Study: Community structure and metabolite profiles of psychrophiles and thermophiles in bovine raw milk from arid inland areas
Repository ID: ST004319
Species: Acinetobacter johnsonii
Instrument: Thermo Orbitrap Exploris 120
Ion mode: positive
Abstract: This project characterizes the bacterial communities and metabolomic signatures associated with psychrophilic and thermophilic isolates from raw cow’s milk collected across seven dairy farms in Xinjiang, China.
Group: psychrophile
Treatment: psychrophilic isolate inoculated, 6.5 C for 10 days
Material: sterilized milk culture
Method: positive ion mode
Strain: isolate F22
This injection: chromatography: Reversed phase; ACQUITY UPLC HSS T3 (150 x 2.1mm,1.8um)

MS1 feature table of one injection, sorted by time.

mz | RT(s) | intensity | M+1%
728.470 | 423 | 1.9e5 | -
844.408 | 423 | 1.9e5 | -
853.006 | 423 | 1.8e5 | -
640.626 | 423 | 1.6e5 | -
778.360 | 424 | 2.8e5 | -
254.249 | 424 | 2.4e5 | -
844.015 | 424 | 2.4e5 | -
780.573 | 424 | 2.0e5 | -
914.555 | 424 | 1.6e5 | -
535.356 | 424 | 2.6e5 | -
540.859 | 424 | 2.1e5 | -
299.259 | 424 | 1.4e5 | -
337.202 | 424 | 3.3e5 | -
909.498 | 424 | 2.5e5 | -
780.974 | 424 | 1.7e5 | -
864.216 | 425 | 3.5e5 | -
862.625 | 425 | 2.3e5 | -
900.542 | 425 | 2.1e5 | -
781.765 | 425 | 3.6e5 | -
540.357 | 425 | 3.3e5 | -
614.450 | 425 | 3.3e5 | -
817.582 | 425 | 2.5e5 | -
717.526 | 425 | 2.4e5 | -
401.220 | 425 | 2.2e5 | -
787.607 | 425 | 1.9e5 | -
231.125 | 425 | 1.6e5 | -
394.317 | 425 | 3.6e5 | -
575.378 | 425 | 3.0e5 | -
858.426 | 425 | 2.7e5 | -
333.236 | 425 | 2.4e5 | -
200.973 | 425 | 2.1e5 | -
262.181 | 425 | 1.9e5 | -
376.205 | 425 | 1.7e5 | -
852.254 | 425 | 1.6e5 | -
391.286 | 425 | 1.6e5 | -
571.426 | 426 | 1.7e5 | -
537.537 | 426 | 1.9e5 | -
406.331 | 426 | 1.9e5 | -
409.384 | 426 | 1.7e5 | -
207.018 | 426 | 1.5e5 | -
373.762 | 426 | 1.4e5 | -
465.468 | 426 | 1.4e5 | -
113.017 | 426 | 1.9e5 | -
130.534 | 426 | 1.7e5 | -
906.576 | 426 | 1.7e5 | -
457.352 | 426 | 2.1e5 | -
287.223 | 426 | 1.7e5 | -
102.128 | 426 | 1.3e5 | -
768.559 | 426 | 1.3e5 | -
531.388 | 427 | 2.2e5 | -
731.493 | 427 | 1.9e5 | -
535.858 | 427 | 1.6e5 | -
328.359 | 427 | 1.5e5 | -
553.511 | 427 | 1.4e5 | -
518.344 | 427 | 3.4e5 | 54
840.008 | 427 | 2.7e5 | -
840.209 | 427 | 2.7e5 | -
412.453 | 427 | 1.9e5 | -
594.160 | 427 | 1.7e5 | -
703.507 | 427 | 1.6e5 | -
284.332 | 427 | 1.4e5 | -
387.254 | 427 | 1.3e5 | -
452.396 | 427 | 1.2e5 | -
862.032 | 427 | 3.5e5 | -
224.129 | 428 | 2.1e5 | -
294.280 | 428 | 1.5e5 | -
546.843 | 428 | 3.5e5 | -
844.014 | 428 | 3.4e5 | -
702.539 | 428 | 1.8e5 | -
690.160 | 428 | 1.7e5 | -
877.066 | 428 | 1.6e5 | -
242.249 | 428 | 2.7e5 | -
682.636 | 428 | 2.3e5 | -
355.071 | 428 | 1.7e5 | -
595.159 | 428 | 1.2e5 | -
723.389 | 429 | 3.9e5 | -
844.409 | 429 | 2.8e5 | -
491.375 | 429 | 3.0e5 | -
778.565 | 429 | 2.7e5 | -
683.396 | 429 | 1.8e5 | -
964.717 | 429 | 2.1e5 | -
316.322 | 430 | 2.3e5 | -
862.626 | 430 | 2.2e5 | -
424.453 | 430 | 2.0e5 | -
537.443 | 430 | 1.9e5 | -
787.606 | 430 | 1.8e5 | -
738.626 | 430 | 1.8e5 | -
832.243 | 430 | 1.9e5 | -
717.525 | 430 | 1.4e5 | -
724.392 | 430 | 2.0e5 | -
410.234 | 430 | 1.9e5 | -
913.768 | 430 | 1.9e5 | -
491.877 | 430 | 1.8e5 | -
398.387 | 430 | 1.5e5 | -
547.343 | 430 | 1.2e5 | -
286.311 | 430 | 1.2e5 | -
368.426 | 430 | 3.8e5 | -
843.414 | 430 | 3.2e5 | -
721.474 | 430 | 2.4e5 | -
954.546 | 430 | 2.3e5 | -
680.623 | 430 | 2.2e5 | -
496.331 | 430 | 2.2e5 | -
694.483 | 430 | 2.0e5 | -
879.517 | 430 | 1.9e5 | -
842.621 | 430 | 1.9e5 | -
602.477 | 430 | 1.9e5 | -
129.103 | 430 | 1.4e5 | -
971.610 | 430 | 1.3e5 | -
877.066 | 431 | 2.4e5 | 87
401.291 | 431 | 1.8e5 | -
578.524 | 431 | 1.5e5 | -
129.066 | 431 | 1.4e5 | -
804.601 | 431 | 1.9e5 | -
839.618 | 431 | 1.7e5 | -
607.257 | 431 | 1.5e5 | -
471.840 | 431 | 3.0e5 | -
767.630 | 431 | 2.4e5 | -
763.604 | 431 | 2.0e5 | -
646.502 | 431 | 1.8e5 | -
488.330 | 431 | 1.7e5 | -
298.275 | 432 | 2.6e5 | -
850.023 | 432 | 1.9e5 | -
864.811 | 432 | 1.8e5 | -
686.658 | 432 | 1.6e5 | -
761.222 | 432 | 1.2e5 | -
820.602 | 432 | 3.5e5 | -
855.422 | 432 | 2.4e5 | -
966.951 | 432 | 2.3e5 | -
124.093 | 432 | 1.8e5 | -
615.141 | 432 | 1.7e5 | -
257.272 | 432 | 1.5e5 | -
370.406 | 432 | 1.3e5 | -
779.552 | 433 | 2.5e5 | -
849.401 | 433 | 2.5e5 | -
628.502 | 433 | 1.9e5 | -
535.857 | 433 | 1.6e5 | -
782.957 | 433 | 2.7e5 | -
387.275 | 433 | 1.6e5 | -
778.158 | 433 | 2.8e5 | -
558.450 | 433 | 1.9e5 | -
866.532 | 433 | 1.7e5 | -
687.502 | 433 | 1.4e5 | -
844.015 | 433 | 3.1e5 | -
781.529 | 433 | 2.2e5 | -
973.689 | 433 | 2.1e5 | -
845.007 | 433 | 2.0e5 | -
501.378 | 433 | 1.9e5 | -
566.652 | 433 | 1.7e5 | -
917.666 | 433 | 1.4e5 | -
862.033 | 434 | 3.8e5 | -
308.259 | 434 | 3.0e5 | -
973.200 | 434 | 2.5e5 | -
594.684 | 434 | 2.1e5 | -
294.280 | 434 | 2.1e5 | -
816.390 | 434 | 2.0e5 | -
495.390 | 434 | 1.9e5 | -
413.289 | 434 | 1.6e5 | -
245.227 | 434 | 2.0e5 | -
669.178 | 434 | 2.0e5 | -
396.372 | 434 | 1.3e5 | -
737.506 | 435 | 3.9e5 | -
376.320 | 435 | 3.5e5 | -
775.154 | 435 | 2.0e5 | -
519.141 | 435 | 1.5e5 | -
844.406 | 435 | 3.0e5 | -
817.581 | 435 | 2.2e5 | -
607.257 | 435 | 2.2e5 | -
763.605 | 435 | 2.0e5 | -
553.512 | 435 | 1.6e5 | -
437.379 | 435 | 1.5e5 | -
555.556 | 435 | 3.1e5 | -
784.061 | 435 | 2.4e5 | -
686.658 | 435 | 1.5e5 | -
251.047 | 435 | 2.4e5 | -
236.202 | 435 | 1.5e5 | -
860.416 | 436 | 2.3e5 | -
522.599 | 436 | 2.2e5 | -
407.337 | 436 | 2.1e5 | -
104.107 | 436 | 2.1e5 | -
783.748 | 436 | 2.0e5 | -
780.974 | 436 | 1.8e5 | -
858.218 | 436 | 1.8e5 | -
566.450 | 436 | 1.5e5 | -
328.358 | 436 | 1.4e5 | -
343.212 | 436 | 2.8e5 | -
149.045 | 436 | 2.6e5 | -
389.306 | 436 | 2.5e5 | -
299.063 | 436 | 2.4e5 | -
864.810 | 436 | 2.2e5 | -
429.090 | 436 | 1.7e5 | -
199.181 | 436 | 1.7e5 | -
788.542 | 436 | 1.9e5 | -
867.710 | 436 | 1.6e5 | -
721.473 | 436 | 1.6e5 | -
691.510 | 436 | 1.6e5 | -
387.275 | 436 | 1.6e5 | -
464.359 | 436 | 1.6e5 | -
780.773 | 436 | 1.6e5 | -
937.509 | 436 | 1.6e5 | -
844.214 | 437 | 2.7e5 | -
